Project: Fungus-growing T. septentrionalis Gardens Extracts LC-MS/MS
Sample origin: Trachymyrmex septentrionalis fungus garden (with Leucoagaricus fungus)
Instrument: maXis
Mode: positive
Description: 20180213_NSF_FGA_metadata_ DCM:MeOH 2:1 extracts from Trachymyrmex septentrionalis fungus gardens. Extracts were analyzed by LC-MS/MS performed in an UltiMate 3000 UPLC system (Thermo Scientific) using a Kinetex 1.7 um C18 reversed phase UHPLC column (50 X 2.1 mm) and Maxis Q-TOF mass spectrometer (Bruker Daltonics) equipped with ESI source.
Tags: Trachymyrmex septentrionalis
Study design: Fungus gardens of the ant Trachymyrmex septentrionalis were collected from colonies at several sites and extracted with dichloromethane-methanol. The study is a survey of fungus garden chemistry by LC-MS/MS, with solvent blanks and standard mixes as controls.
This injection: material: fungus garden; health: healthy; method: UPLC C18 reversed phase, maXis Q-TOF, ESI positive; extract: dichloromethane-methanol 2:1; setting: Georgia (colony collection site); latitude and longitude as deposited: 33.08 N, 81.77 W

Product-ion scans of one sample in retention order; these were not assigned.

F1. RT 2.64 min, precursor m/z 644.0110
253.036: 15
287.066: 14
334.846: 14
340.846: 13
518.027: 14
531.200: 14
540.018: 14
602.022: 100
603.029: 15
644.013: 57

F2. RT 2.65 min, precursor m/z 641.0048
213.129: 14
254.920: 13
257.046: 17
308.990: 13
451.004: 14
518.004: 14
532.981: 17
562.014: 18
602.021: 100
603.021: 36

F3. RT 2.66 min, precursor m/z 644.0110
230.932: 13
286.853: 16
433.074: 13
437.025: 13
477.978: 34
499.968: 16
584.024: 14
602.019: 86
603.027: 26
644.005: 100

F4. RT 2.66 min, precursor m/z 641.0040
342.117: 9
347.074: 12
393.965: 14
455.981: 11
540.027: 11
562.028: 10
602.023: 100
603.018: 23
619.957: 12
641.005: 57

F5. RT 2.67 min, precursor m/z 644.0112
125.996: 14
331.948: 16
360.072: 16
369.901: 16
518.011: 20
562.045: 20
602.021: 100
619.964: 17
641.001: 18
644.018: 40

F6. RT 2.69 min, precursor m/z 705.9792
213.071: 15
575.114: 15
592.624: 18
602.022: 74
633.211: 17
639.932: 17
643.996: 71
645.014: 17
687.015: 17
705.978: 100

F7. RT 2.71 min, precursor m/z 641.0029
298.988: 10
310.991: 7
455.987: 10
487.674: 8
518.014: 17
602.021: 100
603.024: 32
604.025: 7
622.017: 7
641.003: 35

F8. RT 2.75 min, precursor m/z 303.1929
132.092: 8
144.102: 100
158.116: 9
176.965: 8
178.129: 7
192.861: 11
196.119: 7
200.888: 12
212.983: 8
214.933: 8

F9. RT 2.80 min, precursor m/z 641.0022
289.968: 9
310.119: 7
497.165: 8
518.001: 11
538.003: 11
582.025: 9
602.025: 100
603.025: 15
603.342: 9
641.002: 32

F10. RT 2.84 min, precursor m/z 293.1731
120.076: 8
130.077: 15
132.078: 6
167.095: 11
198.079: 14
260.019: 9
275.157: 18
293.170: 100

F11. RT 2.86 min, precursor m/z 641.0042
209.944: 7
330.998: 7
487.893: 6
518.009: 8
540.006: 9
584.018: 6
602.022: 100
603.014: 6
603.044: 7
641.012: 7

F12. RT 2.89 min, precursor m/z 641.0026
138.053: 9
248.974: 11
270.979: 6
273.098: 6
540.009: 9
602.023: 100
603.024: 16
604.036: 7
623.049: 9
640.999: 22

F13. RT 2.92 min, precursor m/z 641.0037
213.117: 8
310.993: 6
320.007: 6
430.153: 7
507.227: 6
602.026: 100
603.039: 7
604.021: 7
637.974: 6
641.007: 32

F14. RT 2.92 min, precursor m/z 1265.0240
313.205: 11
643.943: 12
644.012: 100
645.011: 29
825.508: 9
904.892: 11
928.682: 9
1076.637: 9
1160.655: 9
1199.588: 9

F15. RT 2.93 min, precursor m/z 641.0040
319.092: 9
480.082: 9
518.021: 9
582.006: 10
582.032: 12
602.025: 100
603.021: 27
619.969: 12
622.055: 9
641.011: 30

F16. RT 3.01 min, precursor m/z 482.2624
121.088: 36
185.125: 20
274.169: 15
275.087: 24
289.139: 30
293.130: 19
309.822: 18
362.904: 17
429.043: 18
482.261: 100

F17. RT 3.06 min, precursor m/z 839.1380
216.100: 8
218.114: 100
219.119: 8
384.909: 11
445.085: 9
488.215: 10
521.172: 12
686.169: 8
760.097: 10
784.022: 9

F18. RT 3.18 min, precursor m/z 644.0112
185.949: 14
204.975: 11
288.982: 14
539.900: 13
540.025: 28
602.023: 86
603.021: 18
619.980: 23
639.961: 19
644.012: 100

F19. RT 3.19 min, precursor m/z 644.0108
182.088: 11
191.960: 15
290.988: 21
311.951: 18
479.063: 13
517.997: 15
526.777: 11
602.022: 100
639.979: 16
644.010: 87

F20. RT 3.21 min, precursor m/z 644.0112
227.094: 14
401.787: 12
416.017: 12
518.008: 13
559.222: 12
563.002: 11
602.017: 100
603.022: 22
604.022: 25
639.962: 19

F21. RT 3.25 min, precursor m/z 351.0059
158.118: 100
189.049: 14
203.958: 14
207.056: 18
211.168: 10
240.063: 11
260.902: 16
303.056: 10
303.233: 14
349.117: 51

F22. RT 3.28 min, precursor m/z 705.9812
233.902: 16
331.025: 20
394.025: 27
518.949: 16
582.023: 18
583.013: 17
602.025: 40
603.029: 19
644.006: 100
705.974: 69

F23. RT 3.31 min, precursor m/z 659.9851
371.235: 7
393.977: 8
562.012: 8
602.026: 11
603.017: 10
657.300: 9
657.368: 100
658.313: 6
658.372: 47
659.980: 6

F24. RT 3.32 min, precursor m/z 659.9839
107.966: 8
285.096: 9
287.148: 8
295.139: 8
577.210: 7
602.021: 27
603.021: 14
657.369: 100
658.376: 28
659.987: 11

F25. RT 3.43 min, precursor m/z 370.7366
124.079: 65
133.086: 92
144.078: 62
253.892: 39
265.127: 40
268.935: 46
280.979: 100
283.931: 43
305.071: 58
309.989: 55

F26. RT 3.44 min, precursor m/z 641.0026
284.138: 13
415.956: 9
476.420: 9
479.006: 11
540.034: 12
582.010: 20
602.030: 100
603.041: 29
622.029: 11
640.996: 25

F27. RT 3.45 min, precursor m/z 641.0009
162.958: 12
267.099: 13
325.935: 14
328.661: 13
543.269: 15
582.017: 16
601.941: 12
602.025: 100
603.018: 28
641.000: 27

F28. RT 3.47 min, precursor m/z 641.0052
215.103: 10
251.104: 12
257.151: 12
278.172: 11
539.997: 26
582.002: 14
601.870: 19
602.029: 100
603.037: 20
641.008: 11

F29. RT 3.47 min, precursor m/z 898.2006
218.111: 2
277.178: 100
277.239: 2
278.140: 12
278.185: 16
279.186: 5
434.014: 2
644.006: 10
645.006: 4
742.685: 2

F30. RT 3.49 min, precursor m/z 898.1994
218.120: 3
219.141: 4
275.156: 6
277.177: 100
278.136: 11
278.179: 22
471.234: 3
643.969: 6
644.013: 15
645.013: 6

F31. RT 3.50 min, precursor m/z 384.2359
110.075: 3
156.138: 38
157.146: 3
178.119: 11
183.150: 100
184.155: 12
205.132: 52
227.061: 3
241.105: 3
331.212: 3

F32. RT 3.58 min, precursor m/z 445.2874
107.053: 12
124.080: 13
133.084: 100
156.106: 12
167.088: 14
177.110: 47
202.112: 11
221.139: 12
270.147: 12
309.195: 11

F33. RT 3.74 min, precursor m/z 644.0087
188.890: 11
358.898: 13
514.158: 16
537.943: 14
539.990: 12
582.009: 27
602.020: 100
603.025: 13
639.977: 18
644.009: 88

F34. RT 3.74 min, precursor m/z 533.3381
133.086: 100
145.068: 14
146.090: 19
166.065: 13
175.100: 25
177.110: 82
178.117: 14
239.151: 15
283.178: 13
353.218: 13

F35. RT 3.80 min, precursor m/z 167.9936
108.006: 5
109.014: 25
110.017: 8
124.025: 18
125.026: 6
134.011: 6
135.016: 75
135.051: 5
136.021: 28
167.996: 100

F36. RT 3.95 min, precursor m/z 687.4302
117.090: 24
133.087: 92
177.112: 100
221.138: 35
314.160: 26
466.224: 25
540.008: 30
582.019: 27
602.023: 38
681.398: 31

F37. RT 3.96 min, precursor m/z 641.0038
161.091: 13
184.086: 10
351.968: 14
518.012: 12
556.107: 11
582.013: 17
584.038: 10
599.954: 10
602.028: 100
603.039: 15

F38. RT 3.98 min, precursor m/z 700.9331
133.086: 27
138.988: 11
144.077: 13
177.119: 19
219.127: 11
245.139: 10
506.772: 14
644.016: 100
645.014: 16
653.685: 13

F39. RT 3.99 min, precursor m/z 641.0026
243.163: 7
306.861: 7
341.175: 8
357.988: 7
521.474: 9
582.133: 7
602.020: 100
603.031: 24
630.995: 8
637.971: 14

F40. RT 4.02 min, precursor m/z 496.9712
124.078: 23
133.086: 100
146.099: 22
171.149: 17
175.096: 35
177.108: 52
191.057: 17
232.928: 19
267.008: 17
308.100: 16

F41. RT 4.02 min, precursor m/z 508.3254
102.067: 18
105.069: 13
133.085: 100
155.094: 20
177.112: 19
248.091: 12
283.163: 15
288.897: 15
341.103: 23
415.136: 18

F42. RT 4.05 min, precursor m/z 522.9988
124.084: 18
131.060: 21
133.083: 100
155.099: 21
157.054: 19
168.105: 20
176.104: 21
177.103: 26
310.145: 18
353.241: 22

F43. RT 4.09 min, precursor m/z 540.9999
133.087: 100
144.080: 16
146.094: 22
151.044: 22
161.028: 14
166.093: 18
175.094: 14
177.117: 18
183.148: 18
415.251: 21

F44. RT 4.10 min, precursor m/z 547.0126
102.067: 18
133.087: 100
135.099: 18
177.107: 21
221.136: 17
380.994: 17
437.256: 15
438.824: 15
440.018: 15
527.615: 16

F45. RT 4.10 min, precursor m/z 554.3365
102.068: 21
133.087: 100
168.104: 26
177.113: 74
179.129: 22
221.137: 48
353.221: 22
375.226: 23
393.214: 28
447.000: 18

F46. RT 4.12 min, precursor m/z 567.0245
102.139: 25
124.081: 42
133.085: 100
166.095: 25
175.089: 22
177.113: 65
232.131: 41
265.163: 32
283.178: 26
305.156: 33

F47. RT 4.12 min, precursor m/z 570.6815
124.083: 22
133.086: 100
144.075: 19
155.097: 17
175.086: 20
177.088: 20
177.110: 25
199.125: 16
210.120: 17
303.146: 16

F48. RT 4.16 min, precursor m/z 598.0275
102.066: 27
124.082: 19
133.088: 32
142.098: 20
168.110: 22
176.100: 17
177.091: 19
177.111: 100
210.111: 18
390.073: 18

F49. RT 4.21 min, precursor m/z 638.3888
99.048: 25
117.090: 41
124.078: 23
133.085: 37
175.094: 36
177.111: 97
266.048: 24
582.003: 26
602.024: 100
602.124: 23

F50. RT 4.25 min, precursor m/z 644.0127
114.066: 17
133.084: 31
144.073: 17
165.076: 17
284.145: 25
537.989: 21
602.013: 100
603.023: 26
617.972: 18
644.005: 50

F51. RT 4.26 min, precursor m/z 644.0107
211.075: 29
232.129: 20
439.392: 21
582.027: 18
599.976: 20
602.036: 83
604.040: 22
639.984: 19
640.232: 17
644.020: 100

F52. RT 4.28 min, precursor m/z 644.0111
185.959: 22
229.926: 21
230.155: 30
277.024: 23
443.154: 24
582.012: 32
602.027: 100
618.935: 22
639.755: 25
639.971: 22

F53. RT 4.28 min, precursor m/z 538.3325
133.087: 100
144.080: 26
154.088: 27
177.117: 66
201.109: 21
231.094: 27
351.151: 22
393.219: 36
521.541: 26
527.294: 21

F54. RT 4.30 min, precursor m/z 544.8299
121.064: 15
124.087: 14
131.067: 28
133.085: 100
134.090: 14
177.112: 41
218.092: 16
294.842: 17
470.049: 15
543.091: 14

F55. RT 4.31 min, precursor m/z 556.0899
99.988: 14
102.071: 16
103.072: 17
117.091: 18
133.087: 100
262.123: 15
278.214: 21
331.185: 19
353.171: 15
516.277: 15

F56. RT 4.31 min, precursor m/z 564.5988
102.068: 53
103.042: 26
131.069: 18
133.086: 100
146.092: 32
151.096: 18
177.111: 62
361.177: 18
525.281: 24
551.318: 22

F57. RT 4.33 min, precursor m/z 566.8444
124.081: 31
131.069: 17
133.087: 100
152.059: 15
177.110: 32
182.057: 18
221.135: 17
233.066: 15
233.136: 18
565.328: 18

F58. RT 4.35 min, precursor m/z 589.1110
102.067: 31
133.086: 45
134.089: 23
146.096: 17
177.111: 100
218.102: 17
232.133: 21
241.131: 22
295.024: 16
473.178: 15

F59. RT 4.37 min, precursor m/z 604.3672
102.068: 26
124.078: 25
133.088: 100
144.073: 15
155.094: 15
177.115: 60
221.143: 16
350.183: 20
371.120: 15
459.288: 17

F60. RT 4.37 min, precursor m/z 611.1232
124.080: 17
133.086: 100
155.099: 14
155.999: 14
177.115: 63
178.119: 15
221.138: 38
265.155: 20
393.211: 14
428.758: 15
